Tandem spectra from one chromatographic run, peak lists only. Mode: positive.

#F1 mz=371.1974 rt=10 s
m/z 59.0643|1.00, 371.1933|0.58, 244.9205|0.21, 226.8865|0.18, 292.8865|0.18, 129.0535|0.14, 230.1360|0.10, 311.0314|0.09, 274.8656|0.08, 88.1156|0.08, 128.9512|0.08, 204.9754|0.05, 100.1116|0.03, 266.9926|0.03.

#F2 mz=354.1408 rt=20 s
m/z 131.0280|1.00, 247.1070|0.29, 337.1010|0.11, 189.0668|0.09, 59.0493|0.07, 115.0281|0.04, 117.0231|0.04, 265.1148|0.04, 143.0028|0.02, 171.0575|0.02, 317.0463|0.02, 141.0047|0.02, 337.1786|0.01, 131.0625|0.01.

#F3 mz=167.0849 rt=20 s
m/z 165.0624|1.00, 152.0553|0.75, 151.0472|0.16, 128.0550|0.09, 115.0497|0.08, 164.0547|0.07, 139.0488|0.07, 108.0777|0.06, 141.0602|0.06, 163.0499|0.05, 150.0385|0.03, 125.1024|0.03, 127.0493|0.02, 91.0518|0.02, 83.0575|0.02, 65.0401|0.01, 63.0279|0.01, 78.0446|0.01.

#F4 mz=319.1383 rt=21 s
m/z 233.0359|1.00, 138.9941|0.39, 121.0285|0.16, 302.0998|0.15, 256.0977|0.12, 301.1206|0.06, 241.0970|0.05, 283.1087|0.04, 111.0016|0.04, 229.0923|0.02, 255.1056|0.02, 228.0982|0.02, 255.1197|0.01, 201.0527|0.01, 200.1054|0.01, 188.0788|0.01, 227.1155|0.01, 139.0515|0.01, 214.0889|0.01, 113.0616|0.01, 187.0822|0.01, 185.0914|0.01, 301.1445|0.01.

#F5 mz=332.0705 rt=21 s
m/z 95.0614|1.00, 315.1397|0.59, 121.0386|0.57, 149.0560|0.35, 164.0883|0.34, 78.0355|0.23, 300.1509|0.16, 272.1184|0.16, 197.1168|0.09, 51.0242|0.07.

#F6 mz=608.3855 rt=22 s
m/z 591.3566|1.00, 526.2503|0.75, 526.2288|0.50, 292.8799|0.36, 112.8953|0.27, 510.2582|0.26, 218.9452|0.25, 166.9518|0.24, 175.1013|0.22, 177.1113|0.22, 279.9057|0.21, 133.0892|0.20, 472.8453|0.20, 526.2990|0.19, 467.1367|0.18, 278.9016|0.17, 526.0070|0.17, 590.3054|0.15, 316.9198|0.15, 555.3067|0.15, 443.9086|0.13, 136.9359|0.12, 89.0592|0.12, 591.3226|0.10, 510.2496|0.09, 150.9832|0.08, 300.9474|0.07, 510.7716|0.07, 270.8219|0.07, 260.9251|0.03.

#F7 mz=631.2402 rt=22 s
m/z 466.9487|1.00, 631.2438|0.95, 302.9431|0.74, 548.9542|0.72, 299.1378|0.59, 284.9742|0.54, 513.2106|0.50, 286.9720|0.41, 530.9822|0.32, 220.9393|0.32, 448.9784|0.30, 467.0582|0.30, 613.2256|0.29, 303.0447|0.28, 218.9439|0.26, 300.9449|0.26, 138.9387|0.26, 450.9936|0.25, 136.9407|0.23, 368.9663|0.22, 533.0444|0.21, 384.9944|0.20, 571.0444|0.19, 571.1281|0.19, 532.9228|0.18, 549.0385|0.18, 294.8766|0.17, 532.9672|0.17, 202.9678|0.16, 292.8771|0.16, 532.8237|0.16, 532.9941|0.16, 384.9423|0.15, 269.0029|0.15, 287.0260|0.15, 571.0101|0.14.

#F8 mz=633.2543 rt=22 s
m/z 633.2508|1.00, 615.2408|0.15, 535.0477|0.12, 469.0864|0.12, 551.1965|0.11, 453.0774|0.10, 333.1470|0.09, 453.0632|0.09, 453.2062|0.09, 551.0754|0.09, 307.0120|0.08, 371.0284|0.08, 469.0503|0.08, 573.1605|0.08, 355.0620|0.07, 136.9442|0.07, 292.8731|0.06, 289.0848|0.06, 299.1387|0.06, 371.1285|0.06, 112.8917|0.05, 315.1337|0.05, 303.1272|0.05, 301.1184|0.05, 572.9705|0.04, 572.9940|0.04, 546.9617|0.04, 534.9602|0.04, 218.9445|0.04, 480.9124|0.04, 431.0569|0.04, 381.0995|0.04, 535.0826|0.03, 535.2034|0.03, 294.8766|0.03, 284.9739|0.03.

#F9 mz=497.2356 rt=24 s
m/z 497.2347|1.00, 316.9201|0.23, 136.9402|0.19, 218.9422|0.15, 234.9172|0.10, 300.9455|0.08, 398.9226|0.08, 332.8961|0.04, 332.9577|0.03, 168.9485|0.02, 414.8989|0.02, 150.9746|0.01, 316.9791|0.01, 333.0758|0.01, 399.0616|0.01, 399.1409|0.01, 399.0306|0.01, 307.0144|0.01, 166.9472|0.01.

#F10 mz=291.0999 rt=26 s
m/z 291.1006|1.00, 209.0606|0.08, 167.0854|0.04, 231.1005|0.02, 94.9347|0.02, 192.9980|0.02, 136.9417|0.01, 274.1653|0.01, 273.1753|0.01, 231.0598|0.01, 193.0108|0.01, 203.1075|0.01.

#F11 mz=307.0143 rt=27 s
m/z 307.0159|1.00, 167.0820|0.37, 200.8959|0.09, 120.9975|0.06, 246.9725|0.03, 225.0376|0.03, 138.9408|0.02, 88.1103|0.02.

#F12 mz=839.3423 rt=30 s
m/z 453.1673|1.00, 425.1359|0.48, 839.3383|0.14.

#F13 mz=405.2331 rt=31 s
m/z 388.1849|1.00, 105.0713|0.29, 121.0656|0.21, 106.0746|0.15, 122.0693|0.12, 268.1263|0.11, 267.1234|0.07, 147.0660|0.05, 69.0361|0.04, 93.0707|0.03, 129.0562|0.03, 370.1742|0.03, 387.1802|0.02, 282.1071|0.02, 148.0691|0.02, 130.0584|0.02, 111.0457|0.01, 94.0752|0.01, 281.1019|0.01, 83.0507|0.01, 119.0501|0.01, 85.0290|0.01.

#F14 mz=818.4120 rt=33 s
m/z 415.2126|1.00, 432.2393|0.46, 387.1811|0.28, 818.4132|0.21, 404.2075|0.14, 119.0863|0.12, 281.1383|0.07, 135.0812|0.03, 267.1231|0.02, 105.0709|0.02, 397.2029|0.02, 295.1193|0.02.

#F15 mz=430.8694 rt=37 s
m/z 297.1368|1.00, 133.0655|0.97, 414.2063|0.29, 119.0834|0.29, 415.2159|0.26, 151.0760|0.17, 279.1242|0.09, 135.0819|0.08, 415.2020|0.05, 280.1199|0.04, 279.1122|0.04.

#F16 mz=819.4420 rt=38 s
m/z 416.2153|1.00, 415.2122|0.91, 433.2421|0.43, 432.2407|0.37, 387.1826|0.23, 388.1869|0.18, 119.0861|0.16, 405.2112|0.11, 404.2081|0.09, 281.1388|0.08, 135.0805|0.05, 437.1931|0.04, 120.0893|0.04, 282.1403|0.03, 267.1229|0.03, 105.0705|0.02, 295.1192|0.02, 398.2032|0.02, 147.0654|0.01, 136.0846|0.01, 397.2084|0.01.

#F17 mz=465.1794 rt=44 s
m/z 465.1842|1.00, 448.2030|0.26, 331.1309|0.23, 448.1766|0.15, 387.1999|0.15, 429.3298|0.11, 447.3553|0.10, 409.1182|0.10, 433.1463|0.10, 433.1639|0.09, 175.0153|0.08, 392.1284|0.05, 377.1001|0.04, 391.0999|0.03, 416.2180|0.03, 448.2345|0.03, 432.0786|0.02, 369.1922|0.02, 416.2011|0.02, 354.1935|0.02, 165.0267|0.02, 275.0773|0.01, 181.0257|0.01, 83.0546|0.01, 387.3282|0.01, 448.1536|0.01, 120.0978|0.01, 411.3262|0.01, 392.1082|0.01, 377.1081|0.01.

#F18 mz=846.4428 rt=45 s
m/z 415.2122|1.00, 432.2391|0.24, 846.4431|0.11, 119.0866|0.10, 281.1398|0.09, 135.0815|0.04, 397.2029|0.03, 295.1191|0.02.

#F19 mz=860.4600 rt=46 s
m/z 429.2290|1.00, 446.2570|0.52, 860.4510|0.27, 415.2158|0.22, 432.2406|0.10, 119.0868|0.09, 281.1436|0.05, 133.1028|0.05, 309.1284|0.03, 800.1710|0.03, 295.1153|0.03, 474.2791|0.02, 445.3017|0.02, 295.1559|0.02, 135.0829|0.02, 445.0988|0.02, 437.1934|0.02, 473.2642|0.02, 149.0983|0.01, 411.1829|0.01, 726.3129|0.01, 445.2433|0.01.

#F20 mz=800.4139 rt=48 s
m/z 415.2117|1.00, 369.1825|0.68, 386.2106|0.30, 432.2400|0.24, 800.4184|0.21, 313.1203|0.15, 119.0861|0.11, 281.1383|0.07, 135.0808|0.03, 397.1984|0.02, 295.1241|0.02, 201.1307|0.01, 783.3758|0.01.

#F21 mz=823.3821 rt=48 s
m/z 437.1943|1.00, 823.3774|0.44, 409.1717|0.25, 438.1932|0.04, 408.1886|0.02, 439.1999|0.02, 407.1802|0.02, 453.1690|0.02, 455.1665|0.01, 454.1754|0.01.

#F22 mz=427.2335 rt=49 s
m/z 427.2336|1.00, 59.0629|0.25, 410.3318|0.03, 391.3242|0.03, 159.0791|0.01.

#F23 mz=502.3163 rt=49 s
m/z 502.3148|1.00, 88.1135|0.54, 415.2123|0.10, 88.0776|0.10, 119.0851|0.09, 457.2606|0.03, 263.1302|0.03, 261.1119|0.03, 161.1314|0.02, 281.2504|0.02, 485.3968|0.02, 135.0806|0.02, 449.3660|0.02, 439.2497|0.01, 439.2672|0.01, 397.2100|0.01, 467.3706|0.01, 467.3874|0.01, 111.0434|0.01, 281.1362|0.01, 133.1000|0.01, 133.0646|0.01, 461.1186|0.01, 279.2359|0.01, 467.2599|0.01, 70.0649|0.01, 129.0533|0.01.

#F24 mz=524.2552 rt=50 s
m/z 451.1660|1.00, 395.1021|0.16, 331.1300|0.13, 524.2552|0.13, 387.1937|0.08, 433.1556|0.08, 377.0925|0.07, 507.2278|0.06, 339.0408|0.02, 175.0161|0.02, 165.0348|0.01, 275.0718|0.01.

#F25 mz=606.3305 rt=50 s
m/z 606.3328|1.00, 451.1654|0.45, 550.2689|0.22, 387.1877|0.06, 395.0999|0.05, 100.1138|0.04, 433.1470|0.04, 546.1761|0.03, 331.1330|0.03, 192.1386|0.01, 544.1609|0.01, 437.2012|0.01, 433.1670|0.01, 102.1310|0.01, 192.1093|0.01, 192.1523|0.01.

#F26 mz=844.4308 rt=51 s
m/z 415.2113|1.00, 413.1975|0.69, 844.4269|0.47, 279.1250|0.27, 432.2407|0.25, 430.2234|0.22, 460.2710|0.21, 430.2575|0.14, 437.1914|0.13, 263.1277|0.11, 438.2013|0.11, 281.1378|0.09, 119.0850|0.09, 251.1285|0.07, 133.0644|0.06, 135.0795|0.04, 395.1870|0.03, 446.2606|0.02, 385.2054|0.02, 129.0562|0.01, 397.2083|0.01, 309.1755|0.01, 439.2074|0.01, 429.2386|0.01, 295.1230|0.01.

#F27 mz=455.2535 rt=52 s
m/z 455.2556|1.00, 59.0629|0.25.

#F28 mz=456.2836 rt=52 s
m/z 88.1139|1.00, 59.0628|0.86, 439.3452|0.67, 421.3308|0.59, 403.3265|0.39, 119.0873|0.30, 385.3102|0.26, 156.1370|0.22, 375.3285|0.21, 397.1927|0.19, 279.2380|0.19, 439.2480|0.10, 393.3417|0.10, 60.0674|0.09, 98.0972|0.06, 438.2348|0.05, 438.2673|0.05, 410.2918|0.05, 396.2369|0.05, 60.0848|0.05, 89.0602|0.05, 305.1251|0.04, 253.2195|0.04, 241.1883|0.04, 107.0864|0.04.

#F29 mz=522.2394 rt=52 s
m/z 449.1497|1.00, 393.0851|0.43, 522.2381|0.21, 505.2175|0.13, 337.0238|0.12, 260.9933|0.05, 437.1974|0.04, 385.1593|0.03, 265.1144|0.02, 460.1908|0.01, 147.1157|0.01.

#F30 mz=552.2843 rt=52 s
m/z 451.1649|1.00, 552.2850|0.80, 395.1035|0.22, 331.1330|0.16, 387.1937|0.11, 496.2268|0.10, 433.1558|0.09, 377.0913|0.06, 517.3832|0.05, 369.1910|0.03, 449.7170|0.03, 321.0300|0.03, 535.3930|0.03, 275.0712|0.02, 175.0162|0.02, 377.1136|0.02, 231.0776|0.02, 165.0289|0.01, 339.0464|0.01.

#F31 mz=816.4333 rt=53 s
m/z 415.2127|1.00, 251.1283|0.58, 385.2007|0.39, 432.2426|0.39, 402.2282|0.34, 816.4329|0.31, 281.1380|0.12, 119.0860|0.12, 133.0654|0.11, 420.1896|0.05, 135.0804|0.04, 616.1753|0.03, 397.1960|0.03, 439.2459|0.02, 437.1890|0.02, 419.1818|0.02, 171.1191|0.02, 420.2129|0.02, 261.1095|0.02, 367.1832|0.02, 235.1339|0.01, 416.2177|0.01, 217.1198|0.01, 474.2912|0.01, 295.1160|0.01.

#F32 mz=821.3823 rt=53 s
m/z 437.1948|1.00, 407.1845|0.82, 821.3853|0.41, 453.1680|0.04.

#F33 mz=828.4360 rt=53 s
m/z 397.2024|1.00, 414.2295|0.89, 415.2133|0.48, 828.4314|0.27, 432.2394|0.19, 119.0867|0.17, 263.1310|0.17, 460.2691|0.07, 437.1888|0.06, 438.1931|0.04, 135.0811|0.04, 207.1018|0.04, 247.1362|0.03, 133.0654|0.02, 399.1981|0.02, 217.1223|0.02, 444.2528|0.02, 430.2517|0.02, 159.1194|0.02, 295.1212|0.01, 281.1435|0.01, 443.2276|0.01, 111.0492|0.01, 145.1055|0.01, 199.1080|0.01.

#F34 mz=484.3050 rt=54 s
m/z 484.3071|1.00, 88.1135|0.25, 100.1127|0.13, 467.3721|0.06, 431.3525|0.06, 449.3687|0.06, 251.1283|0.05, 133.0645|0.05, 403.3568|0.05, 413.3409|0.02, 88.0780|0.02, 395.3294|0.01, 389.3439|0.01, 83.0846|0.01, 387.3413|0.01, 135.1149|0.01, 397.1997|0.01, 385.2051|0.01, 482.7604|0.01, 203.1737|0.01, 424.2073|0.01, 411.1007|0.01.

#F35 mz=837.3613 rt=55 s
m/z 453.1655|1.00, 423.1564|0.98, 837.3638|0.22, 437.1959|0.20, 438.2000|0.16, 422.2180|0.13, 439.2003|0.11, 423.2186|0.08, 421.1973|0.05, 422.1899|0.05, 421.2191|0.03, 416.2010|0.03, 408.1806|0.02, 452.1965|0.02, 407.1814|0.02, 733.2034|0.02, 806.1219|0.01, 416.2321|0.01.

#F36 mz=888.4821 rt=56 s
m/z 474.2865|1.00, 439.2494|0.98, 457.2589|0.41, 261.1143|0.38, 263.1279|0.36, 415.2126|0.35, 432.2373|0.21, 119.0859|0.20, 397.2043|0.18, 305.1723|0.08, 323.1805|0.08, 456.2665|0.08, 484.3099|0.05, 473.2541|0.05, 177.1271|0.05, 161.1351|0.05, 492.3235|0.04, 616.1943|0.04, 474.3875|0.04, 473.2818|0.04, 281.1494|0.03, 437.1912|0.03, 111.0436|0.03, 414.2301|0.03, 456.2903|0.03, 438.1929|0.03, 484.3253|0.02, 319.1554|0.02, 795.2787|0.02, 429.2220|0.02, 135.0843|0.02, 245.1120|0.02, 504.2565|0.02, 438.2106|0.02, 489.3641|0.02, 504.2746|0.02.

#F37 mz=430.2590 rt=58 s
m/z 133.0648|1.00, 430.2613|0.88, 251.1275|0.78, 385.2063|0.18, 413.1960|0.14, 279.1250|0.08, 88.1131|0.06, 119.0846|0.05, 395.1826|0.04, 134.1066|0.03, 199.1086|0.02, 120.0905|0.02, 133.0984|0.02, 263.1336|0.02, 105.0696|0.02, 350.3205|0.01, 83.0500|0.01, 135.0806|0.01, 235.1348|0.01, 151.0732|0.01, 133.0246|0.01.

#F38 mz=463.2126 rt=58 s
m/z 463.2153|1.00, 433.1854|0.14, 59.0637|0.14, 402.9117|0.09, 427.3061|0.05, 403.2432|0.05, 120.0875|0.04, 403.1426|0.02.

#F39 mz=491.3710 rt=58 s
m/z 491.3698|1.00, 59.0645|0.92, 432.2165|0.81, 403.3679|0.17, 322.1680|0.15, 119.0908|0.14, 473.3368|0.14, 437.3410|0.14, 361.2742|0.12, 435.1698|0.09, 409.1886|0.09, 371.2108|0.06, 473.3737|0.05, 431.1704|0.04, 105.1057|0.03.

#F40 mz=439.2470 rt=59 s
m/z 119.0859|1.00, 439.2463|0.79, 261.1120|0.55, 133.0648|0.14, 305.1650|0.13, 214.9544|0.06, 379.1905|0.05, 385.3249|0.05, 263.1262|0.04, 223.1678|0.04, 133.1001|0.03, 117.0661|0.03, 256.9659|0.03, 111.0459|0.03, 403.3087|0.03, 129.0516|0.03, 379.0888|0.03, 318.9784|0.02, 135.0810|0.02, 173.0780|0.02, 262.9782|0.02, 113.0551|0.02, 91.0552|0.02, 240.1567|0.02, 95.0472|0.02, 199.1117|0.02, 181.0984|0.02, 256.8765|0.02, 177.0912|0.01, 115.0530|0.01.

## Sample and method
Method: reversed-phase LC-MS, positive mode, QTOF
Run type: pooled QC
Dataset: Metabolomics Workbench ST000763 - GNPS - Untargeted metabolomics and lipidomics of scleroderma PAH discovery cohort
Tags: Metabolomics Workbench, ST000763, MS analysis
